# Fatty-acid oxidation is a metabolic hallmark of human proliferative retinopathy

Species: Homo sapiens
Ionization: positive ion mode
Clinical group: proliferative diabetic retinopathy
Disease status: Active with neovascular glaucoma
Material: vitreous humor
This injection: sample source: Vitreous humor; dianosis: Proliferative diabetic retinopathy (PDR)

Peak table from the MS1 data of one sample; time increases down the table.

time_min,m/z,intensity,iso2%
1.66,554.176,5.1e5,20
1.66,373.098,3.5e5,-
1.66,433.331,2.9e5,-
1.66,72.813,1.9e5,-
1.66,461.362,1.9e5,-
1.66,300.202,1.0e5,-
1.67,70.810,1.6e6,-
1.67,133.065,1.3e6,-
1.67,576.332,1.2e6,10
1.67,419.315,9.4e5,-
1.67,445.120,8.2e5,23
1.67,72.702,7.1e5,-
1.67,70.810,6.0e5,-
1.67,70.922,5.3e5,-
1.67,372.100,4.6e5,-
1.67,355.070,3.6e5,-
1.67,581.243,3.2e5,-
1.67,72.701,2.9e5,-
1.67,70.921,2.3e5,-
1.67,409.183,1.7e5,-
1.67,85.101,1.3e5,-
1.67,502.410,1.3e5,-
1.67,429.089,1.3e5,-
1.67,597.401,1.1e5,-
1.67,159.324,9.9e4,-
1.68,223.063,9.4e5,-
1.68,71.086,2.8e5,-
1.68,99.117,1.8e5,-
1.68,399.347,1.8e5,-
1.68,113.132,1.6e5,-
1.68,357.300,1.5e5,-
1.68,299.062,1.4e5,-
1.68,399.207,1.0e5,-
1.68,322.078,9.6e4,-
1.68,336.326,9.5e4,-
1.69,263.128,1.7e6,-
1.69,411.180,1.3e6,-
1.69,307.118,9.4e5,-
1.69,235.148,5.4e5,-
1.69,297.082,4.7e5,-
1.69,569.230,4.2e5,-
1.69,583.385,4.1e5,-
1.69,343.284,3.9e5,-
1.69,149.045,3.3e5,-
1.69,431.179,2.2e5,-
1.69,553.256,2.2e5,-
1.69,463.130,1.9e5,-
1.69,675.261,1.9e5,-
1.69,473.318,1.9e5,-
1.69,147.065,1.6e5,-
1.69,253.159,1.6e5,-
1.69,224.063,1.2e5,-
1.69,437.435,1.2e5,-
1.69,434.335,1.1e5,-
1.69,393.206,1.0e5,-
1.69,298.082,1.0e5,-
1.69,132.817,9.9e4,-
1.69,341.305,9.2e4,-
1.70,566.551,1.4e6,7
1.70,203.128,1.0e6,-
1.70,377.229,7.7e5,-
1.70,594.582,5.9e5,-
1.70,659.287,4.8e5,-
1.70,360.311,3.9e5,-
1.70,213.185,2.8e5,-
1.70,247.133,2.5e5,-
1.70,190.071,2.5e5,-
1.70,377.268,1.9e5,-
1.70,131.085,1.5e5,-
1.70,413.266,1.5e5,-
1.70,134.068,1.4e5,-
1.70,399.326,1.3e5,-
1.70,337.310,1.2e5,-
1.70,637.328,1.1e5,-
1.70,465.430,1.1e5,-
1.71,420.332,1.1e6,-
1.71,538.519,7.3e5,-
1.71,179.070,5.8e5,-
1.71,403.232,4.8e5,-
1.71,788.287,4.0e5,-
1.71,157.122,4.0e5,-
1.71,161.060,3.4e5,-
1.71,462.209,3.1e5,-
1.71,329.159,2.6e5,-
1.71,233.190,2.4e5,-
1.71,353.121,2.4e5,-
1.71,474.379,2.3e5,-
1.71,547.269,2.2e5,-
1.71,395.388,2.1e5,-
1.71,564.295,2.1e5,-
1.71,122.104,2.0e5,-
1.71,503.256,1.9e5,-
1.71,78.812,1.9e5,-
1.71,403.305,1.8e5,-
1.71,423.383,1.7e5,-
1.71,409.201,1.5e5,-
1.71,310.311,1.3e5,-
1.71,307.190,1.2e5,-
1.71,459.265,1.1e5,-
1.71,425.363,1.1e5,-
